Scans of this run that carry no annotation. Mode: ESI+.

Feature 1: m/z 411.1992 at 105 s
57.9080, 1
76.0017, 1
88.8980, 1
140.9168, 1
174.8810, 1
261.7854, 1
331.8085, 1
411.1989, 100

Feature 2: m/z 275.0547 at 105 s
185.0600, 25
200.0466, 4
213.0341, 4
213.0544, 100
214.0577, 9
228.0411, 3
229.0495, 8
257.0444, 20
257.0698, 3
275.0551, 25

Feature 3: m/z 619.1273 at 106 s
185.0418, 4
229.0679, 11
317.0842, 100
318.0869, 6
324.0238, 15
325.0305, 6
619.1271, 20

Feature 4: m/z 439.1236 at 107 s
149.0598, 22
153.0181, 100
167.0703, 8
245.8212, 4
267.2463, 4
289.2598, 5
307.1148, 32

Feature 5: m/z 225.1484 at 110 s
71.0497, 18
99.0444, 100
107.0858, 29
109.0650, 16
121.1012, 8
123.0805, 10
123.1169, 12
149.0960, 10
167.1066, 13
183.1378, 18

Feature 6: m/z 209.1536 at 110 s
95.0495, 100
99.0444, 33
99.0808, 26
107.0857, 39
121.1012, 35
149.0959, 62
151.1116, 41
153.0909, 49
203.9382, 48
209.1534, 50

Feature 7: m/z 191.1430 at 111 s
95.0858, 20
107.0857, 47
121.0648, 23
121.1013, 43
131.0854, 32
133.1010, 42
135.0805, 26
149.0958, 28
173.1322, 53
191.1429, 100

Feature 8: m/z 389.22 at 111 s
55.9101, 50
68.0960, 59
99.0445, 53
114.0916, 100
121.1018, 68
133.1006, 71
209.1531, 80
338.1245, 67

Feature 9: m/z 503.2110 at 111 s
89.0601, 3
153.0182, 5
209.1144, 7
229.0681, 4
317.0841, 100
318.0880, 7
503.2092, 10

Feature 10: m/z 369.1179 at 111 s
69.0340, 77
95.0132, 8
123.0442, 22
140.0468, 20
155.0699, 32
163.0753, 18
167.0701, 99
180.0781, 14
194.0937, 100
195.1011, 11

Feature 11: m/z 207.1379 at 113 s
99.0444, 35
107.0858, 18
123.0805, 65
147.1168, 19
149.0960, 57
151.0752, 40
161.1324, 27
165.1273, 19
189.1273, 94
207.1379, 100

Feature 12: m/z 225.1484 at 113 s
71.0498, 18
99.0444, 100
107.0858, 24
109.0651, 15
123.0806, 29
149.0960, 80
151.0754, 16
165.0068, 20
189.1274, 36
207.1381, 24

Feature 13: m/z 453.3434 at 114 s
96.0811, 36
113.1075, 18
114.0915, 100
209.1647, 96
226.1911, 31
227.1751, 18
228.1593, 35
322.2486, 68
435.3325, 34
453.3431, 48

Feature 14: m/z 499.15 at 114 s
114.0911, 19
153.0181, 100
169.0501, 6
171.0288, 10
209.1647, 15
322.2487, 26
435.3318, 32
436.3356, 11
453.3438, 20
454.3473, 6

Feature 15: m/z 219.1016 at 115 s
129.0698, 14
131.0855, 30
141.0695, 16
157.0646, 20
159.0803, 28
169.0646, 15
174.0674, 49
189.0908, 100
201.0908, 42
219.1013, 41

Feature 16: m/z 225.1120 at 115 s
85.0288, 26
99.0443, 52
123.1168, 25
151.0752, 100
162.0673, 21
165.0064, 24
165.0909, 52
167.0702, 40
168.0779, 32
193.0857, 33

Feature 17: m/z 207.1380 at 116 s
81.0703, 39
85.0288, 100
107.0857, 77
123.0805, 53
123.1168, 94
147.1166, 48
149.0959, 80
151.0751, 47
189.1272, 48
207.1376, 99

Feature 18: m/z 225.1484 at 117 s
71.0497, 19
99.0444, 100
107.0857, 31
109.0651, 17
123.0806, 19
123.1170, 24
149.0959, 19
151.0752, 25
165.0065, 26
183.1380, 18

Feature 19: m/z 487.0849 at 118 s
127.9232, 3
175.1118, 40
185.0420, 43
304.3405, 3
324.0237, 100
325.0318, 39
355.1725, 5
361.0416, 3
487.0860, 25

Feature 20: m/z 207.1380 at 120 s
107.0858, 50
119.0855, 51
121.1012, 42
123.0805, 45
147.1166, 48
149.0959, 100
151.0752, 50
161.1323, 41
189.1271, 68
207.1376, 100

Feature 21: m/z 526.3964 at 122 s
64.0721, 6
114.0915, 100
209.1651, 8
227.1755, 23
228.1597, 17
244.2022, 10
339.2743, 5
340.2581, 8
341.2426, 7
357.2863, 6

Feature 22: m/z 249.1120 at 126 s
129.0699, 20
131.0855, 33
159.0803, 75
161.0959, 24
171.0801, 16
187.0751, 49
189.0908, 28
204.0779, 33
231.1015, 22
249.1119, 100

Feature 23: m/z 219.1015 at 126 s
63.9504, 13
129.0696, 15
131.0853, 29
141.0698, 15
157.0648, 22
159.0804, 31
174.0676, 50
189.0909, 100
201.0909, 44
219.1012, 45

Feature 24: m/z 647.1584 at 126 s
185.0420, 10
331.0996, 100
332.1048, 5
338.0400, 34
339.0462, 11
647.1629, 19

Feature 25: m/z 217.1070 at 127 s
55.0549, 9
83.0496, 17
89.0601, 7
101.0600, 14
111.0443, 62
127.0754, 7
129.0546, 8
155.0701, 100
173.0807, 39
217.1068, 21

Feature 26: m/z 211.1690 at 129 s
95.0859, 60
109.1014, 50
119.0856, 59
121.1014, 35
133.1012, 100
135.1168, 61
137.0959, 27
155.1065, 32
175.1481, 85
193.1587, 26

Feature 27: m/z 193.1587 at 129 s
93.0703, 17
95.0859, 34
107.0858, 29
109.1014, 23
119.0857, 48
133.1012, 75
135.1168, 100
137.0960, 19
175.1480, 77
193.1587, 78

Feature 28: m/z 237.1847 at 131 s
55.0549, 46
71.0497, 28
83.0496, 100
107.0857, 22
109.1013, 23
121.1013, 49
123.1168, 22
133.1011, 47
139.1116, 40
151.1116, 50

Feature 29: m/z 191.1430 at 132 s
95.0859, 18
107.0858, 28
121.0650, 14
121.1012, 21
131.0854, 22
133.1012, 21
135.0804, 18
149.0960, 21
173.1325, 44
191.1429, 100

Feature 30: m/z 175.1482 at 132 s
69.0704, 9
81.0703, 16
93.0701, 5
95.0858, 15
105.0700, 19
107.0856, 7
119.0856, 53
133.1011, 100
147.1165, 14
175.1479, 95

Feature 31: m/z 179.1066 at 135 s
93.0703, 13
105.0701, 10
107.0858, 33
119.0856, 4
121.0650, 6
133.1012, 57
134.9562, 10
150.9511, 5
161.0961, 26
179.1066, 100

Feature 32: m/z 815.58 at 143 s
64.0541, 4
64.0581, 3
91.1287, 1
92.0438, 1
396.7979, 1
437.7177, 1
773.4670, 1
815.5807, 100

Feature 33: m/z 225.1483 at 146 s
71.0498, 21
97.0651, 18
99.0444, 100
107.0859, 32
109.0651, 17
121.1011, 15
123.0806, 16
123.1170, 22
167.1066, 15
183.1379, 29

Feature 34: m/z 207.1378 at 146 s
107.0858, 71
119.0858, 29
121.1013, 26
123.0806, 48
147.1167, 37
149.0961, 100
151.0754, 44
165.1277, 28
189.1273, 74
207.1379, 76

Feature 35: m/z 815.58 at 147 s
63.9868, 4
63.9909, 5
63.9934, 1
246.0085, 1
547.4568, 1
815.5804, 100

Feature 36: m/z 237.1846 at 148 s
55.0549, 46
71.0497, 25
83.0496, 100
107.0858, 16
109.1013, 26
121.1012, 34
123.1168, 23
133.1012, 31
139.1115, 38
151.1115, 46

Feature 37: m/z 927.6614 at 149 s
927.6613, 100

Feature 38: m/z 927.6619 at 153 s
927.6612, 100

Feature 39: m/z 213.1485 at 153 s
55.0549, 20
67.0548, 21
71.0497, 62
81.0703, 19
83.0859, 32
97.0651, 100
97.1014, 64
125.0961, 49
195.1378, 27
213.1480, 46

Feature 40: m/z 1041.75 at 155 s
1040.7462, 94
1041.7487, 100

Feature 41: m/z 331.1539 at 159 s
137.0596, 86
151.0751, 100
163.0752, 28
189.0907, 33
195.0803, 25
227.1062, 62
253.0853, 26
253.1218, 27
255.1012, 30
285.1117, 21

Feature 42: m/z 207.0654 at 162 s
91.0546, 38
119.0492, 100
147.0440, 99
149.0958, 12
157.0394, 14
175.0388, 81
179.0700, 18
184.9691, 20
192.0416, 26
207.0651, 46

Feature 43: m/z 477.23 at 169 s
114.0910, 35
114.1422, 2
115.0940, 3
208.1600, 2
209.1633, 3
227.1760, 2
228.1579, 4
345.1870, 19
349.8094, 2
477.2296, 100

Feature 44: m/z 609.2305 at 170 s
114.0911, 27
301.0705, 16
379.1137, 8
382.1368, 26
383.1445, 7
394.1375, 31
397.1245, 35
412.1481, 100
413.1529, 12
609.2254, 20

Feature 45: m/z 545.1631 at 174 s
58.0451, 6
64.9852, 5
107.0498, 7
114.0912, 26
164.0437, 7
249.0328, 8
311.0792, 6
317.0833, 100
419.2194, 7
545.1605, 38

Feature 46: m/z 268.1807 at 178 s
74.0969, 100
175.1229, 14
195.0914, 49
268.1806, 15

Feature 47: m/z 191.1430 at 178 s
105.0700, 15
107.0857, 27
109.0650, 21
109.1013, 71
121.1011, 24
131.0854, 35
133.1012, 19
135.0802, 82
173.1322, 51
191.1427, 100

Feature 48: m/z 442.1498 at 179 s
97.0285, 10
114.0917, 10
125.0600, 3
146.0597, 61
174.0546, 100

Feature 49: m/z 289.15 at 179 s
94.0654, 11
195.0914, 100
196.0948, 20
289.1522, 19

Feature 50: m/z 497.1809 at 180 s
114.0913, 24
131.0489, 19
137.0593, 22
153.0179, 100
154.0214, 5
163.0751, 74
171.0808, 4
175.0754, 9
177.0906, 10
195.1022, 5

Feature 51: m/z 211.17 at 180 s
69.0705, 22
81.0704, 27
95.0857, 38
107.0857, 48
109.1013, 100
119.0854, 21
133.1015, 26
135.1166, 73
137.0958, 24
175.1474, 21

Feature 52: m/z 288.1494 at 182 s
94.0654, 12
131.0487, 11
195.0913, 100
196.0945, 7
288.1488, 67

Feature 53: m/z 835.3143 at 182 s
63.9267, 10
63.9305, 11
205.0468, 100
206.0500, 6
218.0541, 3
412.1469, 7
415.1343, 16
425.1569, 34
429.1509, 17

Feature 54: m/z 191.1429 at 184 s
95.0857, 12
107.0855, 14
109.0650, 9
121.1009, 10
131.0853, 10
133.1008, 12
135.0802, 15
149.0958, 15
173.1321, 46
191.1426, 100

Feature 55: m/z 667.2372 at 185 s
114.0910, 8
125.8565, 7
205.0468, 27
387.2681, 7
425.1163, 26
440.1447, 100
441.1438, 7
524.6898, 7
535.0411, 7
629.8061, 7

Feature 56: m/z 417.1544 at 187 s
114.0913, 12
131.0490, 3
163.0757, 5
167.0699, 100
168.0738, 3
173.0597, 23
181.0491, 49
191.0703, 25

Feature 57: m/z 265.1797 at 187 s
95.0858, 15
119.0855, 21
121.1009, 13
133.1010, 36
191.0698, 15
201.1638, 18
219.1739, 10
229.1582, 13
247.1691, 19
265.1792, 100

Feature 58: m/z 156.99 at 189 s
53.9397, 7
74.9380, 30
78.9973, 8
92.9483, 10
97.0078, 19
106.9920, 47
115.9640, 100
125.0024, 66
126.9552, 12
133.9744, 20

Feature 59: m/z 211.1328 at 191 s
67.0547, 35
81.0702, 100
91.0545, 41
97.0651, 30
105.0700, 52
119.0855, 60
121.1011, 38
123.1167, 44
147.1165, 100
157.1008, 39

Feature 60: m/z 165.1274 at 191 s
81.0703, 47
91.0545, 25
93.0702, 27
105.0700, 42
115.9641, 32
119.0856, 41
121.1012, 50
142.9667, 28
147.1165, 93
165.1272, 100

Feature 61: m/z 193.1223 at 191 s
91.0545, 32
105.0700, 46
119.0855, 37
133.0647, 37
133.1008, 51
147.1165, 79
157.1008, 68
161.0595, 29
175.1114, 100
193.1218, 50

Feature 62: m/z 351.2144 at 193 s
51.9089, 6
96.0820, 7
105.8740, 6
114.0914, 22
241.9049, 8
351.2138, 100

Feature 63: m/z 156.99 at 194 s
53.9397, 9
74.9379, 32
78.9974, 10
92.9483, 8
97.0077, 20
106.9920, 46
115.9640, 100
125.0024, 59
126.9552, 14
133.9743, 18

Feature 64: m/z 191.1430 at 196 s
71.0497, 45
107.0857, 98
109.1012, 90
121.1013, 73
131.0853, 60
133.1009, 51
135.0802, 33
147.1167, 36
173.1326, 58
191.1426, 100

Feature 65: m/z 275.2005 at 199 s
81.0703, 51
91.0545, 53
93.0702, 39
95.0857, 36
105.0700, 78
107.0857, 35
119.0856, 74
133.1010, 100
147.1165, 68
275.2000, 74

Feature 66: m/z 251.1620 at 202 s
55.0185, 10
65.8825, 7
95.0857, 8
97.0649, 13
107.0856, 10
204.9267, 8
206.0699, 7
222.9391, 7
233.1519, 10
251.1615, 100

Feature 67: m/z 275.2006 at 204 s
63.9819, 38
81.0702, 37
91.0545, 48
95.0857, 36
105.0701, 77
107.0856, 40
119.0856, 82
133.1010, 100
147.1166, 67
275.2000, 98

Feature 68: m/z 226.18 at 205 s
69.0704, 27
81.0703, 60
83.0859, 67
95.0858, 55
97.1014, 43
107.0856, 40
121.1012, 38
163.1477, 54
180.1742, 100
226.1799, 28

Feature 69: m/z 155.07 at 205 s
72.9376, 51
90.9480, 19
109.0650, 5
113.9638, 100
119.0492, 8
131.9741, 28
137.0596, 11
155.0700, 9

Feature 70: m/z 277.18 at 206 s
81.0704, 8
93.0698, 8
95.0858, 14
107.0852, 12
109.1016, 10
135.1165, 11
137.0596, 11
215.9016, 9
253.8808, 11
277.1768, 100

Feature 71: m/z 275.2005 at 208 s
81.0338, 73
81.0701, 32
91.0546, 28
105.0699, 58
109.0282, 35
119.0854, 51
131.0490, 100
133.1008, 73
147.1164, 50
275.2000, 74

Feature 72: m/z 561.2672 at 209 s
64.9877, 3
293.1716, 5
308.8738, 3
437.2132, 18
561.2669, 100

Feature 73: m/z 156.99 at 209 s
53.9397, 7
74.9380, 31
78.9974, 7
92.9484, 9
97.0078, 19
106.9921, 44
115.9641, 100
125.0025, 57
126.9554, 10
133.9744, 20

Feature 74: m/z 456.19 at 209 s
63.9679, 30
114.0915, 3
137.9630, 2
165.0912, 2
255.0981, 3
355.3131, 2
456.1915, 100

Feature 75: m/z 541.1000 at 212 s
336.0594, 9
377.0629, 14
378.0680, 32
388.0901, 11
403.0456, 19
404.0479, 63
405.0494, 14
422.0594, 10
498.0866, 16
541.1035, 100

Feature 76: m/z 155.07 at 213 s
72.9376, 50
90.9480, 17
109.0649, 4
113.9638, 100
119.0492, 7
131.9741, 28
137.0595, 9
155.0700, 7

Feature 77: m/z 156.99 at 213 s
53.9397, 8
74.9380, 28
78.9974, 9
92.9484, 11
97.0078, 18
106.9921, 45
115.9641, 100
125.0025, 59
126.9554, 10
133.9745, 21

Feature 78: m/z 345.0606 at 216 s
285.0392, 10
313.0337, 100
314.0388, 12
315.0120, 10
329.0292, 8
330.0365, 98
331.0397, 7
345.0597, 71

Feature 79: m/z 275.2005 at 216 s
64.0697, 57
81.0703, 53
93.0703, 35
105.0699, 56
119.0855, 69
133.1009, 78
147.1161, 60
159.0802, 37
173.0959, 100
275.2002, 69

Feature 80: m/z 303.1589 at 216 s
173.0959, 19
198.1033, 57
199.1108, 16
215.1062, 37
239.1426, 50
243.1371, 30
257.1531, 100
267.1374, 68
285.1482, 45
303.1584, 26

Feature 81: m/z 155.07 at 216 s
72.9376, 54
81.0703, 3
90.9480, 18
91.0545, 4
109.0649, 4
113.9637, 100
119.0491, 8
131.9741, 28
137.0595, 10
155.0700, 8

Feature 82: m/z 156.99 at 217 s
53.9397, 6
74.9380, 29
78.9974, 7
92.9484, 11
97.0078, 16
106.9921, 41
115.9641, 100
125.0025, 53
126.9553, 9
133.9745, 20

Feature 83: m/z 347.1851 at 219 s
114.0914, 5
163.0751, 5
199.1113, 20
214.1346, 10
227.1059, 3
241.1584, 100
242.1634, 9
314.1869, 50
315.1551, 8
315.1906, 4

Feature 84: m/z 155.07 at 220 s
72.9376, 52
90.9480, 18
109.0649, 4
113.9637, 100
119.0491, 7
131.9741, 29
137.0594, 9
155.0700, 7

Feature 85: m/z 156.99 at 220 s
53.9397, 7
74.9380, 31
78.9974, 7
92.9484, 9
97.0078, 17
106.9921, 39
115.9641, 100
125.0025, 52
126.9554, 10
133.9745, 19

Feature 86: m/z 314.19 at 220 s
153.0182, 6
185.0955, 14
199.1114, 50
213.1266, 10
214.1345, 14
218.8678, 3
227.1066, 9
227.1425, 6
241.1582, 100
242.1627, 9

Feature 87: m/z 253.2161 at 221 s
55.0550, 48
67.0548, 55
69.0704, 100
81.0703, 82
83.0859, 75
95.0858, 77
97.1015, 65
109.1013, 48
121.1013, 47
133.1010, 38

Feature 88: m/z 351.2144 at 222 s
64.9372, 36
71.9148, 4
107.0858, 5
248.0897, 5
263.1617, 12
297.0770, 5
319.1862, 29
333.2003, 7
351.2140, 100

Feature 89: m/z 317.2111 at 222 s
95.0859, 86
169.1010, 64
171.1167, 48
183.1167, 70
197.1326, 82
211.1122, 79
215.1064, 62
253.1950, 100
281.1899, 99
299.2004, 97

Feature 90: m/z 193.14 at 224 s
72.0449, 4
100.0759, 7
119.0492, 100
120.0525, 15
193.1416, 11

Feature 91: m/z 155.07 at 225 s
72.9377, 55
90.9481, 18
91.0546, 3
109.0650, 5
113.9638, 100
119.0493, 7
131.9742, 28
137.0596, 10
155.0701, 8

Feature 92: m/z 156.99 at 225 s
53.9398, 5
74.9381, 30
78.9975, 7
92.9485, 10
97.0079, 15
106.9922, 37
115.9642, 100
125.0026, 47
126.9554, 9
133.9746, 21

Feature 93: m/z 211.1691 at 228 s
71.0496, 53
81.0702, 19
95.0859, 28
105.0701, 41
107.0857, 100
119.0855, 23
133.1009, 18
135.1168, 44
151.1115, 21
175.1478, 21

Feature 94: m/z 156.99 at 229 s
53.9397, 6
74.9380, 30
78.9974, 6
92.9484, 10
97.0078, 14
106.9921, 33
115.9641, 100
125.0024, 44
126.9553, 9
133.9745, 21

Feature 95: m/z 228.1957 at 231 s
55.0549, 20
67.0547, 44
69.0704, 25
81.0703, 51
83.0859, 49
95.0858, 100
97.1015, 25
109.1012, 59
133.1011, 18
175.1479, 22

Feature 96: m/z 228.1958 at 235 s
55.0549, 17
67.0548, 35
69.0704, 19
81.0703, 42
83.0859, 39
95.0859, 100
97.1014, 21
109.1013, 55
133.1013, 14
175.1477, 20

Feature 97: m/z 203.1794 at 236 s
81.0704, 27
95.0857, 65
105.0700, 33
107.0856, 32
109.1013, 44
119.0855, 50
133.1011, 33
147.1166, 61
161.1325, 27
203.1791, 100

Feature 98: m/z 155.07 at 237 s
72.9376, 52
90.9480, 18
109.0649, 4
113.9637, 100
119.0492, 6
131.9741, 28
137.0595, 10
155.0699, 7

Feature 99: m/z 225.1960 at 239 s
55.0547, 4
61.0402, 9
83.0858, 15
100.1123, 92
101.1155, 3
143.1176, 20
156.9752, 4
220.9053, 3
225.1957, 100

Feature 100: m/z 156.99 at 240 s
53.9397, 5
74.9380, 31
78.9974, 5
92.9484, 11
97.0078, 13
106.9921, 30
115.9641, 100
125.0025, 41
126.9553, 5
133.9745, 19

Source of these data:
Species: Euphorbiaceae
Instrument: Q-Exactive Plus
Preparation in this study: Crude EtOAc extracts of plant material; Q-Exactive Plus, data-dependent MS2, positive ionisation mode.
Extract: ethyl acetate
Material: plant crude extract
Method: Q-Exactive Plus, ddMS2, positive mode
Setting: New Caledonia
Dataset: New Caledonian Euphorbiaceae part1
